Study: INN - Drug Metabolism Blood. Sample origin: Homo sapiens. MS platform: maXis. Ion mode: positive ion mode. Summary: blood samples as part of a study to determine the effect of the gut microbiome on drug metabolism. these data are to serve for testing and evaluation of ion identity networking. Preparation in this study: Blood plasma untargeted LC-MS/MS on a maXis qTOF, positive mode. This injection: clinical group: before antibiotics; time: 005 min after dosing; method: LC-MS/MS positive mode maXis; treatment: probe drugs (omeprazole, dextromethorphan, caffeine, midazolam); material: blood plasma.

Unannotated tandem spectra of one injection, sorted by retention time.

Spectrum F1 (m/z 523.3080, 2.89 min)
dominant (>60%): [523.3088]
minor (5-25%): [148.9617, 181.0695, 259.8406, 266.9201, 269.0163, 297.2342, 300.6716, 347.0510, 348.1701, 383.8672, 418.7439, 449.8660, 463.9238]

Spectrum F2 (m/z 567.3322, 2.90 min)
dominant (>60%): [567.3373]
minor (5-25%): [203.0812, 216.1191, 232.9310, 237.8769, 250.8649, 338.9233, 358.8935, 389.2190, 394.0020, 445.7174, 463.8686, 479.8714, 545.9753]

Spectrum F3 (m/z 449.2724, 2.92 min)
dominant (>60%): [449.2753]
minor (5-25%): [192.8820, 246.7879, 246.9490, 247.8867, 263.0937, 274.7328, 311.9438, 340.8883, 373.2247, 384.3372, 389.2016, 423.1143, 447.2585]

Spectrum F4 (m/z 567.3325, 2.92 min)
dominant (>60%): [567.3382]
minor (5-25%): [226.8485, 226.9544, 278.0645, 287.1462, 287.8711, 389.2364, 400.9542, 406.8954, 460.8776, 464.8210, 528.0769, 558.2334, 565.3248]

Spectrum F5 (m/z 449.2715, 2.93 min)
dominant (>60%): [449.2735]
minor (5-25%): [237.0696, 254.0662, 322.0240, 355.8080, 361.1492, 388.0055, 404.0753, 413.3233, 447.2572]
trace (<5%): [379.7853, 433.3033]

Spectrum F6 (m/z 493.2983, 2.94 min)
dominant (>60%): [493.2966]
minor (5-25%): [238.9419, 257.1808, 258.1926, 303.1892, 304.2166, 387.9908, 452.5559]
trace (<5%): [133.0899, 292.0086, 321.2101, 348.2789, 372.7225, 486.3317]

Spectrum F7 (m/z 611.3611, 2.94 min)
dominant (>60%): [611.3580]
minor (5-25%): [168.0790, 228.1349, 257.2223, 274.2406, 328.7883, 377.1174, 423.7867, 424.1308, 525.2421, 535.9656, 546.1060, 573.7975, 604.9951]

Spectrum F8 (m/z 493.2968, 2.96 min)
dominant (>60%): [493.2967]
minor (5-25%): [229.1827, 239.1810, 257.1969, 258.1963, 285.1862, 321.2035]
trace (<5%): [129.0676, 141.0245, 242.8725, 263.1569, 320.1293, 369.7977, 420.8147]

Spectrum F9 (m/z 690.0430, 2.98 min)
dominant (>60%): [173.1297]
major (25-60%): [201.1238, 656.6958]
minor (5-25%): [129.1060, 147.1121, 173.1026, 267.1851, 420.8116, 469.2785, 558.9711, 642.8819, 656.9217, 657.0277, 660.5150]

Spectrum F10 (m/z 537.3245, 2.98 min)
dominant (>60%): [537.3248]
minor (5-25%): [386.9861, 436.7906]
trace (<5%): [89.0589, 101.0732, 145.0412, 248.0790, 264.1190, 271.2061, 301.1156, 408.4602, 447.3658, 514.0481, 534.2817]

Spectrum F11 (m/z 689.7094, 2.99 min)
dominant (>60%): [173.1321]
major (25-60%): [656.8563]
minor (5-25%): [86.0987, 129.1057, 174.1322, 199.1089, 201.1286, 227.1080, 258.1425, 509.2560, 570.3530, 619.3237, 673.3654, 676.8390]

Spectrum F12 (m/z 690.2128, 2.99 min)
dominant (>60%): [173.1309]
minor (5-25%): [195.1520, 201.1240, 217.1315, 375.3033, 376.2190, 435.2460, 471.2631, 481.2589, 506.6118, 574.7941, 642.8765, 656.3537, 686.3906]

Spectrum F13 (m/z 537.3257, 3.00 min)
dominant (>60%): [537.3301]
minor (5-25%): [205.1012, 243.1777, 269.8236, 305.2663, 325.2711, 373.0358, 374.7588, 390.8496, 407.7943, 410.3678, 417.0166, 535.2532, 535.3090]

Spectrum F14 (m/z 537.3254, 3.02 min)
dominant (>60%): [537.3246]
minor (5-25%): [224.2265, 240.9153, 265.1441, 345.7737, 347.2222, 359.2373, 373.0332, 406.8831, 409.0761, 432.1332, 482.5066, 535.2608, 535.3158]

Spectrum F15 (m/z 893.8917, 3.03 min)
dominant (>60%): [767.4483, 871.8508]
major (25-60%): [119.0851, 201.1139, 215.1533, 346.2296, 425.1501, 687.0601, 734.7725, 769.7446, 879.9515, 885.4839, 890.0505, 890.8765]

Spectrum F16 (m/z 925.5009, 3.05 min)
dominant (>60%): [155.0813, 715.6703, 780.4263, 819.8096, 860.8107, 925.4996]
major (25-60%): [187.0762, 750.0795, 754.7524, 786.7851, 807.4404, 909.7872, 913.9197, 919.3622]

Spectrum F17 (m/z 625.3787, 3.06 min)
dominant (>60%): [622.0288]
minor (5-25%): [623.0322, 625.3760]
trace (<5%): [540.0015, 541.0185]

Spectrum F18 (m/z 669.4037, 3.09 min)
dominant (>60%): [669.4011]
minor (5-25%): [87.0304, 170.0945, 217.1026, 234.0507, 413.8491, 497.1967, 529.6522, 536.2637, 548.3059, 561.9561, 572.9185, 622.0302, 656.0088]

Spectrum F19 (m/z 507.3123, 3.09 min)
dominant (>60%): [507.3148]
minor (5-25%): [199.0195, 222.2537, 331.2353, 364.9867, 387.3387, 390.9172, 426.0720, 459.8309]
trace (<5%): [345.9028, 429.3378, 483.8159]

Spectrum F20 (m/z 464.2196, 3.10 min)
dominant (>60%): [464.2192]
minor (5-25%): [203.0706, 297.1275, 298.1256, 330.1620, 404.2015]
trace (<5%): [148.0793, 269.1375, 296.0386, 300.1101, 375.1650, 420.2361, 429.2244, 461.2558]

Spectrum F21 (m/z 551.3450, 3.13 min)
dominant (>60%): [551.3426]
minor (5-25%): [196.9872, 260.8870, 364.9064, 389.1324, 391.8292, 414.3834, 467.8024, 489.2209, 493.0390, 502.8924]
trace (<5%): [364.8016, 438.1221, 505.7419]

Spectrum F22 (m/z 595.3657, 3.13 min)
dominant (>60%): [595.3653]
minor (5-25%): [343.0347, 467.8003, 489.4221, 593.2933, 593.6626]
trace (<5%): [278.9868, 331.8014, 367.6933, 421.3066, 442.7821, 515.6608, 557.3077, 590.6610]

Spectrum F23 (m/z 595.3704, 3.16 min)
dominant (>60%): [595.3644]
minor (5-25%): [329.8259, 495.8307, 503.8322, 536.0569, 551.2311, 592.4181]
trace (<5%): [331.8067, 339.0633, 343.8361, 379.7165, 500.7445, 510.7316, 519.0912]

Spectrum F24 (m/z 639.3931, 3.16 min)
dominant (>60%): [639.3936]
minor (5-25%): [120.0800, 136.0773, 144.0627, 191.1252, 220.9374, 359.9764, 372.1985, 448.3069, 471.1357, 482.8418, 505.7393, 515.0815, 629.1347]

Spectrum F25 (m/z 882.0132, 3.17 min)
dominant (>60%): [120.0819]
major (25-60%): [155.0821, 863.3561, 875.1920]
minor (5-25%): [127.0869, 136.0799, 159.0922, 237.1333, 352.1574, 821.7744, 857.9489, 862.2054, 867.1309, 878.4213]

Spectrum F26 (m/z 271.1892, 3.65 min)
dominant (>60%): [271.1901]
minor (5-25%): [146.0569, 147.1219, 161.8306]
trace (<5%): [195.1411, 201.0570, 229.1021, 255.1652, 256.2636]

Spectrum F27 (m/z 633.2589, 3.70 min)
dominant (>60%): [633.2603]
major (25-60%): [299.1413]
minor (5-25%): [205.1016, 229.0939, 286.1291, 299.0996, 300.1476, 418.1272, 427.1634, 429.1602, 460.3462, 531.6025, 547.7662, 631.3834]

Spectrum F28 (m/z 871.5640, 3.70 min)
dominant (>60%): [871.5617]
major (25-60%): [86.0964, 129.1059]
minor (5-25%): [84.0450, 101.0704, 120.0792, 136.0747, 806.1000, 806.6581, 857.9630, 861.9988, 864.3478, 866.4705, 869.1450]

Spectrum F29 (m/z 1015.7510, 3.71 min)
dominant (>60%): [120.0817, 288.1567, 416.2107]
major (25-60%): [86.0975, 136.0770, 147.0780, 248.1240, 440.2140, 574.2864]
minor (5-25%): [138.0566, 242.1486, 270.1500, 398.2005, 702.3779]

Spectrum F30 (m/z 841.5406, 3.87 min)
dominant (>60%): [841.5425]
major (25-60%): [120.0831]
minor (5-25%): [130.0656, 136.0769, 159.0932, 626.3224, 775.3152, 802.8832, 809.2188, 825.7481, 832.8332, 836.3784, 837.2203, 839.7142]

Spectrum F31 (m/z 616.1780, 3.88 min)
dominant (>60%): [616.1749]
minor (5-25%): [557.1562, 558.1769, 614.1774]
trace (<5%): [229.9278, 413.9720, 495.1895, 500.1603, 505.3469, 520.6576, 539.9848, 558.0088, 600.2770, 613.9061]

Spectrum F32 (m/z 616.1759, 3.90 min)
dominant (>60%): [616.1762]
minor (5-25%): [557.1614, 614.1756]
trace (<5%): [299.1363, 483.1088, 496.1557, 497.1515, 497.7190, 498.1518, 499.1485, 500.1605, 553.6672, 558.1736, 559.1765]

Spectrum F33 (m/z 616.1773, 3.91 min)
dominant (>60%): [616.1768]
minor (5-25%): [498.1495, 557.1622, 614.1763]
trace (<5%): [469.1127, 497.1425, 499.1546, 500.1585, 555.1650, 558.1658, 559.1656, 573.6464]

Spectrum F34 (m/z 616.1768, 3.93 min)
dominant (>60%): [616.1769]
minor (5-25%): [498.1498, 557.1648, 614.1803]
trace (<5%): [147.1034, 497.1498, 499.1538, 500.1516, 555.1656, 558.1669, 559.1725, 598.1678]

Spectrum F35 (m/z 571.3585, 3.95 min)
dominant (>60%): [571.3606]
minor (5-25%): [99.0820, 134.0954, 161.1214, 162.1077, 170.9983, 176.1208, 177.1166, 206.1051, 248.0451, 377.6856, 445.3571, 568.8805, 569.1855]

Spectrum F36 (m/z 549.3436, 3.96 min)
dominant (>60%): [549.3430]
minor (5-25%): [89.0586, 103.0763, 173.1292, 191.1309, 257.0915, 296.1121, 383.1407, 457.1967, 465.2042, 487.2848, 497.7735, 513.2746, 546.8438]

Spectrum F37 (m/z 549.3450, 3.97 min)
dominant (>60%): [549.3427]
minor (5-25%): [89.0611, 101.0589, 133.0825, 152.1514, 191.1356, 268.0192, 340.7659, 360.1638, 489.9911, 491.2965, 519.4514, 530.2064, 538.3387]

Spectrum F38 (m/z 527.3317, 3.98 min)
dominant (>60%): [527.3336]
minor (5-25%): [81.0591, 89.0604, 103.0760, 201.0407, 201.1333, 216.1353, 229.9723, 237.1927, 260.8504, 423.7089, 485.2559, 490.7902, 524.3181]

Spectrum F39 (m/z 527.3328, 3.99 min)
dominant (>60%): [527.3267]
minor (5-25%): [89.0606, 133.0854, 205.1447, 229.0509, 279.1957, 325.1822, 410.7819, 416.9661, 425.7143, 477.3120, 507.8313, 508.1819, 515.1311]

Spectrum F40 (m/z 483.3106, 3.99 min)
dominant (>60%): [483.3062]
minor (5-25%): [89.0616, 151.9400, 161.1196, 174.1310, 183.0712, 268.1905, 318.2431, 365.0402, 365.2412, 380.8301, 396.8323, 449.2671, 469.3367]

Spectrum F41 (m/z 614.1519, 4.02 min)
dominant (>60%): [557.1616]
major (25-60%): [499.1471, 558.1674]
minor (5-25%): [369.2395, 433.0045, 463.1992, 494.2047, 497.1388, 498.1522, 519.8062, 572.1650, 573.1489, 593.2898, 612.3830]

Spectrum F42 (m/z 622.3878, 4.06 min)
dominant (>60%): [622.3909]
major (25-60%): [540.0046]
minor (5-25%): [117.0967, 265.9400, 269.9033, 289.9456, 331.9537, 455.9874, 477.9855, 547.3436, 557.3788, 558.0195, 619.4076, 620.4139]

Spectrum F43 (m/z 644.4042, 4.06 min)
dominant (>60%): [644.4043]
minor (5-25%): [133.0872, 162.9207, 170.0902, 203.1801, 230.9205, 409.3344, 448.7859, 483.9524, 513.1397, 546.4624, 602.2017, 622.9965, 635.4189]

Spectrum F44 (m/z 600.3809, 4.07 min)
dominant (>60%): [600.3788]
minor (5-25%): [87.0812, 89.0577, 91.0759, 133.0870, 134.0912, 147.1078, 191.1241, 202.1212, 305.1403, 337.1593, 474.7925, 494.2906, 559.8962]

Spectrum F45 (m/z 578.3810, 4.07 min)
dominant (>60%): [101.0606, 117.0606, 129.1015, 191.1251, 200.1263, 226.0730, 393.7171, 524.2932, 571.2345]
major (25-60%): [262.8970, 340.7925, 434.2051, 493.6880, 558.1616]

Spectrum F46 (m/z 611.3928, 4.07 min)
dominant (>60%): [433.3335, 557.1544, 565.1261, 572.1537, 608.3807]
major (25-60%): [87.0434, 117.0918, 187.1123, 260.1501, 437.3148, 533.4014, 552.7999, 557.8951, 586.3493]

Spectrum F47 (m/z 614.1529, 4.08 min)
dominant (>60%): [614.1613]
major (25-60%): [557.1577, 572.1441, 599.2482]
minor (5-25%): [148.1090, 435.9781, 498.1555, 499.1557, 510.1470, 527.1382, 543.4180, 558.1667, 559.1624, 586.1666]

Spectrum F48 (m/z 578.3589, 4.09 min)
dominant (>60%): [89.0616, 103.0756, 128.0845, 131.0887, 164.9189, 165.1021, 176.1207, 177.1178, 201.1301, 318.2113, 461.8659, 500.8216, 515.2383, 575.3707]

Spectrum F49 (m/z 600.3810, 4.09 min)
dominant (>60%): [600.3775]
minor (5-25%): [125.0893, 158.0905, 187.1139, 195.1007, 238.1267, 320.1080, 326.9276, 364.8445, 497.2077, 510.7475, 569.3363, 597.3855, 597.8781]

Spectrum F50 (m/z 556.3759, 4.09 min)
dominant (>60%): [114.9626, 142.9375, 223.1495, 227.0746, 235.1644, 363.2945, 451.3158, 476.2553, 501.7566, 515.7525, 518.2626, 524.1087, 535.3215, 542.1583]

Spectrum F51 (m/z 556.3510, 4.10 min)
dominant (>60%): [556.3514]
minor (5-25%): [89.0601, 113.0600, 133.0883, 153.9904, 177.1118, 191.1225, 195.0965, 212.8573, 451.3870, 497.3267, 507.9954, 550.1060, 553.8503]

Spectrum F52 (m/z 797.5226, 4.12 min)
dominant (>60%): [797.5217]
minor (5-25%): [120.0826, 354.1631, 578.7195, 589.8474, 603.0508, 616.9400, 710.7927, 771.6016, 786.2850, 787.4525, 788.1911, 788.3842, 792.2011]

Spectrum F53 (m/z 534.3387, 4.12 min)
dominant (>60%): [534.3361]
minor (5-25%): [142.9431, 147.1029, 176.1272, 203.1647, 267.1614, 300.1396, 301.1586, 393.2044, 396.2864, 397.2782, 465.2514, 508.2343, 527.1453]

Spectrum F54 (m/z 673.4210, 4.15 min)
dominant (>60%): [673.4255]
minor (5-25%): [89.0607, 133.0854, 172.0907, 196.1035, 205.1419, 254.9833, 274.1630, 328.0533, 329.1997, 371.2331, 605.5092, 613.4168, 632.1813]

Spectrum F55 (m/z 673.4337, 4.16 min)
dominant (>60%): [103.0769, 162.0832, 231.1057, 253.1501, 348.7880, 349.9033, 369.7799, 373.2347, 444.9810, 484.7816, 607.1945, 641.2617, 654.7312, 662.2557]

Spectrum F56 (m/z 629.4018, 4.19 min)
dominant (>60%): [629.3984]
minor (5-25%): [85.0638, 133.0136, 147.1047, 187.1124, 199.1175, 367.2640, 382.7532, 387.7513, 450.7585, 509.7414, 512.3253, 564.0315, 593.3950]

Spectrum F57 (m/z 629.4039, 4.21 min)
dominant (>60%): [89.0584, 104.0452, 175.9666, 180.0686, 332.2200, 429.1976, 438.7370, 475.4451, 570.2590]
major (25-60%): [298.0923, 379.7975, 473.9484, 503.9181, 510.1865]

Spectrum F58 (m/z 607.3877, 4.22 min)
dominant (>60%): [607.3793]
minor (5-25%): [107.9686, 149.9664, 185.1715, 205.1417, 267.1029, 340.9142, 407.7569, 433.7527, 465.0324, 522.9095, 553.3039, 558.2922, 581.6157]

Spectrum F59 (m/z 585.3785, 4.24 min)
dominant (>60%): [583.2557]
major (25-60%): [231.1372, 297.1221, 447.2752, 486.8716]
minor (5-25%): [117.0852, 173.1144, 291.2180, 306.9873, 322.3976, 365.0298, 458.9601, 480.2943, 566.2291]

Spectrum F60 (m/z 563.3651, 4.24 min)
dominant (>60%): [563.3589]
major (25-60%): [184.0714]
minor (5-25%): [85.0640, 103.0790, 123.0937, 158.0945, 212.1553, 250.9111, 282.8243, 285.1740, 435.5043, 473.1836, 477.9911, 552.3634]

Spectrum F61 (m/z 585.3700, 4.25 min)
dominant (>60%): [585.3690]
major (25-60%): [583.2578]
minor (5-25%): [133.0894, 187.0983, 232.9175, 269.0743, 297.1289, 412.1787, 490.7923, 494.6893, 536.9303, 569.4674, 582.3625, 583.2106]

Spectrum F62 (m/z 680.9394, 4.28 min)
dominant (>60%): [680.9388]
minor (5-25%): [84.0193, 115.0819, 179.1197, 229.0936, 373.7304, 471.9923, 499.4111, 513.2396, 560.6716, 662.8295, 664.9818, 666.4302, 678.3947]

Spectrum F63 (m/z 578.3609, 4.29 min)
dominant (>60%): [247.0296, 259.8433, 576.3903]
major (25-60%): [101.0610, 125.0330, 178.1130, 301.1225, 330.8159, 373.2169, 388.6903, 434.3199, 479.7283, 541.9997, 575.3906]

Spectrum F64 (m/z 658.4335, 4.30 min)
dominant (>60%): [133.0853, 161.1199, 187.1333, 249.1720, 412.6965, 520.7009, 554.8568, 594.8199, 616.1805, 655.9409]
major (25-60%): [303.6742, 477.4028, 573.1600, 655.4235]

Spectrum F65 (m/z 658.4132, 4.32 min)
dominant (>60%): [80.9475, 180.1010, 289.1800, 293.2090, 470.6563, 603.3455, 616.1735, 627.3301]
major (25-60%): [138.0966, 295.1096, 376.2411, 475.6627, 637.0070, 655.3957]

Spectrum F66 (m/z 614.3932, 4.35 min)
dominant (>60%): [614.3958]
minor (5-25%): [163.1331, 193.1305, 252.1686, 299.1478, 385.7519, 420.3594, 472.5026, 480.2098, 496.1662, 533.6977, 555.5927, 557.1559, 599.2407]

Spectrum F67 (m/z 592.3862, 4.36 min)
dominant (>60%): [145.0892, 147.1006]
major (25-60%): [103.0752, 133.0876, 161.1196, 216.1184, 374.9581, 497.6919, 498.9001, 529.7883, 542.6863, 547.7393, 574.0977, 589.0162]

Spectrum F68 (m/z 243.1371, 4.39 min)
dominant (>60%): [243.1404]
minor (5-25%): [84.0455, 143.0788, 163.9714, 179.9409, 202.9028, 202.9937, 208.8993, 212.8837, 220.8871, 221.9396, 226.9000, 228.8638, 233.9011]

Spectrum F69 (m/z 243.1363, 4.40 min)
dominant (>60%): [243.1373]
minor (5-25%): [98.9623, 200.8796, 216.0017, 218.0397, 226.9037, 233.8986, 239.2445]

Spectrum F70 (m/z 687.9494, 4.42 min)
dominant (>60%): [140.0967, 165.1072, 219.1570, 262.9326, 329.0601, 445.3569, 475.2682, 508.0631, 540.2725, 566.2689, 587.4891, 588.6252, 643.1713, 682.3810]

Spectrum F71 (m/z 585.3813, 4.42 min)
dominant (>60%): [297.1243, 583.2539]
major (25-60%): [103.0769, 136.9203, 147.1004, 208.1271, 241.9826, 253.0975, 260.0861, 271.1493, 298.1393, 388.1324, 451.2313, 547.3361]

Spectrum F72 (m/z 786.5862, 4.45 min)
dominant (>60%): [184.0748]
minor (5-25%): [133.0879, 782.9921]
trace (<5%): [87.0538, 125.0014, 129.1009, 185.0747, 409.1487, 616.1736, 636.8541, 655.3743, 742.8652, 782.5025, 782.5942]

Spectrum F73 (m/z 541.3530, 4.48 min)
dominant (>60%): [541.3467]
minor (5-25%): [145.1198, 152.0213, 155.0035, 181.9781, 189.1376, 214.9376, 219.1632, 303.1802, 398.0040, 418.9489, 446.7181, 485.2679, 538.3301]

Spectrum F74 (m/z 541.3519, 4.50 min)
dominant (>60%): [541.3440]
minor (5-25%): [89.0574, 109.0095, 147.0965, 163.9112, 227.9569, 244.1449, 277.2182, 451.0135, 453.0723, 496.9174, 498.1184, 538.8438, 539.0129]

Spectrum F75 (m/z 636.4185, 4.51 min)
dominant (>60%): [101.0613, 101.0945, 123.1002, 174.8990, 184.0753, 193.1629, 194.9878, 397.3642, 511.5118, 520.3224, 535.7515, 553.0551, 568.6859, 634.4224]

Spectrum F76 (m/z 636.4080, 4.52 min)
dominant (>60%): [636.4091]
minor (5-25%): [89.0610, 162.9124, 177.1131, 225.1539, 266.8747, 279.2357, 379.7394, 385.2672, 415.2387, 567.7111, 600.3828, 601.3129, 633.4377]

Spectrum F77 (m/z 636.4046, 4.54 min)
dominant (>60%): [636.4096]
minor (5-25%): [101.0968, 102.0675, 117.0884, 134.0950, 208.1390, 459.1854, 501.2216, 521.7658, 534.8198, 571.5042, 575.5030, 634.4256, 634.4604]

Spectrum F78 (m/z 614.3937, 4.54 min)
dominant (>60%): [614.3883]
minor (5-25%): [133.0831, 191.1308, 251.1853, 297.0707, 491.2380, 494.1955, 510.1369, 522.2405, 543.1517, 546.5140, 563.0349, 568.6693, 599.2372]

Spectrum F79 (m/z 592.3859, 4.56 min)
dominant (>60%): [184.0746, 216.1336, 251.1621, 301.1522]
major (25-60%): [89.0629, 101.0975, 219.1335, 392.2283, 436.2098, 455.2841, 526.9984, 528.2983, 543.0907, 549.6938]

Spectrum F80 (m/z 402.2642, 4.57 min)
dominant (>60%): [402.2662]
major (25-60%): [356.2572]
minor (5-25%): [90.9813, 158.1044, 159.1090, 161.9698, 195.9241, 271.2025, 277.2148, 287.1877, 288.1952, 355.7772, 373.8219, 385.2574]

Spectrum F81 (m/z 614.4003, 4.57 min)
dominant (>60%): [614.3926]
minor (5-25%): [87.0816, 89.0613, 104.0434, 189.1302, 273.9744, 287.1393, 433.3005, 441.2354, 503.7167, 512.0269, 522.1977, 538.1147, 586.2841]

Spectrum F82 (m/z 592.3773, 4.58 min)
dominant (>60%): [592.3822]
major (25-60%): [184.0771]
minor (5-25%): [89.0591, 129.0916, 132.0870, 147.1080, 205.1990, 320.1847, 439.7065, 448.7320, 488.0090, 504.7151, 547.2234, 590.2036]

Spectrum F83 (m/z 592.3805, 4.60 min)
dominant (>60%): [592.3739]
minor (5-25%): [81.0294, 125.0293, 177.1129, 184.0780, 191.0783, 194.1263, 237.1567, 243.8144, 454.2708, 522.3503, 553.3368, 561.1589, 589.3572]

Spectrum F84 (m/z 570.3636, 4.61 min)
dominant (>60%): [570.3688]
minor (5-25%): [88.0800, 89.0602, 101.0590, 103.0754, 147.1007, 224.1419, 268.8834, 373.2344, 393.3636, 471.1118, 477.4217, 539.9874, 567.3425]

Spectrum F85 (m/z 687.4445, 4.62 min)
dominant (>60%): [687.4413]
minor (5-25%): [129.1049, 143.1133, 159.1375, 173.1162, 177.1132, 184.0758, 259.1718, 276.7853, 337.1078, 338.1076, 536.2504, 576.3388, 667.9778]

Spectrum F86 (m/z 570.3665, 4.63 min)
dominant (>60%): [570.3714]
minor (5-25%): [84.0461, 89.0602, 101.0958, 103.0768, 115.1146, 196.8893, 206.1439, 283.2677, 548.3085, 550.6741, 567.3777, 568.0162, 568.0547]

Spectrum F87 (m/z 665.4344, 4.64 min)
dominant (>60%): [665.4267]
minor (5-25%): [119.0865, 131.0693, 193.1124, 203.1667, 219.1193, 268.9522, 314.1473, 329.2550, 331.1395, 551.1719, 629.2297, 646.4009, 654.4363]

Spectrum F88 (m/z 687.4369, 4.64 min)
dominant (>60%): [687.4283]
major (25-60%): [101.0952, 147.1031, 216.1380, 238.1248, 278.0341, 302.1513, 364.7997, 549.7101, 581.6024, 623.1896, 668.2084, 685.4028, 685.9135]

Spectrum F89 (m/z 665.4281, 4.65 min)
dominant (>60%): [665.4260]
minor (5-25%): [89.0603, 129.0941, 169.0489, 205.1443, 241.1068, 253.1598, 303.7007, 383.2611, 484.9600, 529.1479, 546.2189, 579.6768, 622.0371]

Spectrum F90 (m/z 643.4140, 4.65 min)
dominant (>60%): [643.4147]
minor (5-25%): [97.0999, 101.0981, 103.0705, 147.1006, 148.0999, 199.1542, 218.1209, 283.0219, 291.2294, 293.1877, 385.2619, 526.8094, 556.6425]

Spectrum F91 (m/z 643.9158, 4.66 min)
dominant (>60%): [643.9099]
minor (5-25%): [115.0783, 145.1185, 171.1259, 173.1450, 175.1447, 186.1240, 216.8497, 283.0201, 381.2495, 421.2212, 421.7437, 550.0190, 568.6575]
